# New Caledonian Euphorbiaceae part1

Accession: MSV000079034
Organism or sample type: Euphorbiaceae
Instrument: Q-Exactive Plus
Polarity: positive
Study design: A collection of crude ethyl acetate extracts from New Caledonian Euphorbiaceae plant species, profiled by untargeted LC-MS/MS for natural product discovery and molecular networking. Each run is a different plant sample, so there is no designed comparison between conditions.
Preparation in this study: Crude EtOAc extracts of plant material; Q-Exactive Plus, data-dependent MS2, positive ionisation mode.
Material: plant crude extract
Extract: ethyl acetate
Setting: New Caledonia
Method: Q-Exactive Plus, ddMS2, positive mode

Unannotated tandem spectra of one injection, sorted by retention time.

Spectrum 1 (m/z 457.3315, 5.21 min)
{"peak_mz": [95.0859, 107.0859, 119.0859, 121.1013, 133.1013, 145.1012, 159.1169, 173.1326, 187.1481, 205.1592], "intensity": [806, 700, 804, 722, 631, 803, 999, 568, 950, 546]}

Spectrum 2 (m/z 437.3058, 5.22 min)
{"peak_mz": [95.0859, 107.0856, 109.1013, 119.0859, 121.1014, 133.1010, 147.1167, 159.1165, 173.1323, 201.1273], "intensity": [537, 573, 455, 534, 502, 518, 415, 458, 466, 999]}

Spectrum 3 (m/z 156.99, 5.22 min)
{"peak_mz": [74.9381, 78.9976, 92.9485, 97.0080, 106.9923, 110.0717, 113.9638, 115.9643, 125.0027, 133.9747], "intensity": [306, 30, 103, 64, 146, 22, 22, 999, 188, 191]}

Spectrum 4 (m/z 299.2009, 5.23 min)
{"peak_mz": [67.0549, 81.0706, 95.0496, 95.0858, 107.0858, 135.0805, 147.0804, 148.0883, 161.0961, 299.2008], "intensity": [402, 143, 999, 144, 309, 165, 170, 431, 159, 216]}

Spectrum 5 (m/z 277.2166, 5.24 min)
{"peak_mz": [67.0549, 79.0548, 81.0704, 93.0703, 95.0860, 107.0859, 121.1014, 135.1169, 149.1326, 277.2167], "intensity": [274, 468, 477, 906, 410, 693, 836, 999, 416, 285]}

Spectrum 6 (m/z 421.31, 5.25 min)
{"peak_mz": [63.9704, 109.1016, 119.0859, 121.1015, 133.1013, 159.1171, 173.1326, 187.1484, 201.1278, 215.1435], "intensity": [139, 132, 119, 125, 119, 118, 171, 310, 999, 347]}

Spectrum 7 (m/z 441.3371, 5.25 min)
{"peak_mz": [95.0861, 107.0859, 109.1017, 119.0859, 121.1015, 133.1014, 187.1484, 201.1639, 203.1436, 423.3272], "intensity": [564, 522, 568, 504, 719, 529, 556, 500, 999, 825]}

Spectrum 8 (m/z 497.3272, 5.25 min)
{"peak_mz": [81.0705, 119.0861, 121.1016, 133.1013, 135.0806, 145.1014, 173.0963, 201.1276, 217.1219, 497.3245], "intensity": [84, 101, 93, 109, 88, 82, 131, 215, 129, 999]}

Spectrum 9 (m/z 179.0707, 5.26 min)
{"peak_mz": [63.9744, 81.0343, 91.0549, 93.0705, 119.0497, 123.0809, 133.0652, 151.0758, 155.9752, 179.0710], "intensity": [118, 131, 301, 141, 153, 292, 241, 958, 126, 999]}

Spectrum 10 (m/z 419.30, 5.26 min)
{"peak_mz": [95.0860, 119.0858, 133.1015, 145.1017, 159.1176, 173.1331, 187.1486, 199.1118, 201.1281, 419.2943], "intensity": [229, 331, 292, 227, 283, 329, 293, 231, 999, 216]}

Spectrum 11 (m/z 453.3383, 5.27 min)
{"peak_mz": [95.0862, 107.0861, 121.1016, 133.1015, 147.1173, 161.1329, 175.1486, 189.1644, 199.1487, 255.1384], "intensity": [823, 999, 985, 852, 799, 846, 857, 911, 882, 781]}

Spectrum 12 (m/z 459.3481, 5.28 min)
{"peak_mz": [64.0157, 69.0706, 95.0862, 97.0654, 107.0862, 109.1016, 115.0758, 121.1016, 177.1643, 205.1588], "intensity": [335, 616, 554, 654, 356, 480, 676, 999, 360, 533]}

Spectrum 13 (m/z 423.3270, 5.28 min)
{"peak_mz": [69.0706, 95.0862, 107.0860, 121.1016, 133.1017, 145.1015, 159.1171, 187.1488, 201.1643, 423.3272], "intensity": [507, 717, 574, 603, 487, 716, 879, 529, 999, 567]}

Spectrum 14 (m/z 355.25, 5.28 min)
{"peak_mz": [67.0548, 69.0705, 81.0705, 93.0704, 95.0859, 109.1016, 121.1015, 135.1170, 137.0963, 139.1120], "intensity": [595, 430, 999, 494, 867, 510, 527, 486, 710, 790]}

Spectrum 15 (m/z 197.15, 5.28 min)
{"peak_mz": [91.0547, 119.0492, 123.0807, 133.0649, 137.0599, 151.0755, 152.0790, 155.0703, 179.0704, 180.0736], "intensity": [24, 30, 50, 45, 32, 432, 22, 155, 999, 65]}

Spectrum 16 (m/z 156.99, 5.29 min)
{"peak_mz": [69.0705, 74.9381, 78.9974, 92.9485, 97.0079, 106.9922, 110.0715, 115.9642, 125.0026, 133.9746], "intensity": [46, 330, 26, 105, 59, 140, 22, 999, 192, 191]}

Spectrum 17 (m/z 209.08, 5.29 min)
{"peak_mz": [105.0702, 117.9597, 135.0805, 161.0597, 163.0752, 167.0703, 179.0703, 191.0702, 192.0737, 209.0808], "intensity": [57, 107, 42, 244, 31, 46, 148, 999, 71, 614]}

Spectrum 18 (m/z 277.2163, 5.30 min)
{"peak_mz": [67.0548, 79.0547, 81.0704, 93.0703, 95.0858, 107.0858, 121.1013, 133.1012, 135.1168, 149.1325], "intensity": [283, 512, 380, 999, 332, 652, 672, 173, 748, 371]}

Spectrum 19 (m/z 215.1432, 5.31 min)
{"peak_mz": [145.1012, 159.0806, 159.1169, 172.0883, 173.0961, 185.0961, 186.1040, 187.1117, 200.1195, 215.1431], "intensity": [62, 63, 116, 82, 163, 67, 830, 647, 229, 999]}

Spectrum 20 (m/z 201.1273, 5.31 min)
{"peak_mz": [131.0856, 145.1012, 159.0805, 159.1168, 172.0884, 173.0961, 173.1324, 183.1169, 186.1039, 201.1275], "intensity": [45, 44, 143, 53, 35, 55, 76, 126, 297, 999]}

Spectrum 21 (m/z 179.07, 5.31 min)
{"peak_mz": [81.0340, 91.0547, 93.0704, 95.0860, 119.0495, 123.0807, 133.0649, 151.0754, 155.9747, 179.0706], "intensity": [138, 339, 147, 162, 192, 270, 265, 938, 160, 999]}

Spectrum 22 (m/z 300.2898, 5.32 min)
{"peak_mz": [57.0706, 58.0658, 63.9385, 71.0861, 85.1016, 102.0551, 104.0709, 264.2693, 282.2791, 300.2897], "intensity": [175, 400, 98, 119, 63, 13, 609, 13, 32, 999]}

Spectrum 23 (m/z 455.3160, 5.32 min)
{"peak_mz": [95.0859, 107.0858, 109.1015, 119.0856, 121.1014, 133.1012, 135.1169, 147.1168, 187.1481, 231.1380], "intensity": [503, 343, 361, 316, 444, 318, 323, 369, 353, 999]}

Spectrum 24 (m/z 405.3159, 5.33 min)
{"peak_mz": [95.0860, 109.1015, 145.1012, 159.1168, 171.1169, 183.1169, 185.1326, 187.1482, 199.1483, 201.1638], "intensity": [124, 123, 224, 127, 203, 302, 749, 999, 696, 276]}

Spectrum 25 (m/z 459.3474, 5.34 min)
{"peak_mz": [64.0142, 95.0860, 109.1014, 133.1014, 165.1277, 189.1643, 203.1434, 217.1591, 423.3263, 441.3370], "intensity": [247, 520, 346, 250, 248, 263, 999, 528, 257, 280]}

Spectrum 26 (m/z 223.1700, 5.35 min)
{"peak_mz": [67.0551, 69.0707, 81.0707, 93.0706, 95.0862, 107.0861, 109.1018, 121.1017, 135.1172, 177.1643], "intensity": [626, 483, 879, 576, 999, 596, 432, 851, 466, 524]}

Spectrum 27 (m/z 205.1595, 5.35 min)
{"peak_mz": [67.0551, 81.0707, 93.0706, 95.0862, 107.0862, 121.1017, 131.0860, 145.1017, 187.1487, 205.1594], "intensity": [268, 304, 244, 286, 304, 406, 274, 271, 397, 999]}

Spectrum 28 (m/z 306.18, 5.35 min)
{"peak_mz": [64.0592, 64.0630, 91.0549, 107.0863, 109.1024, 172.7898, 213.2424, 245.1520, 246.1553, 306.1768], "intensity": [103, 106, 77, 16, 18, 16, 17, 999, 341, 379]}

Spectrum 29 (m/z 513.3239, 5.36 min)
{"peak_mz": [95.0862, 119.0862, 133.1017, 145.1017, 159.1172, 187.1124, 201.1281, 215.1439, 217.1232, 233.1180], "intensity": [277, 383, 414, 259, 269, 300, 999, 493, 859, 359]}

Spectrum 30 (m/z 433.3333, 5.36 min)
{"peak_mz": [95.0863, 109.1019, 119.0861, 159.1174, 177.1281, 191.1437, 201.1645, 223.1700, 253.1961, 397.3119], "intensity": [593, 537, 525, 743, 999, 983, 635, 925, 647, 835]}
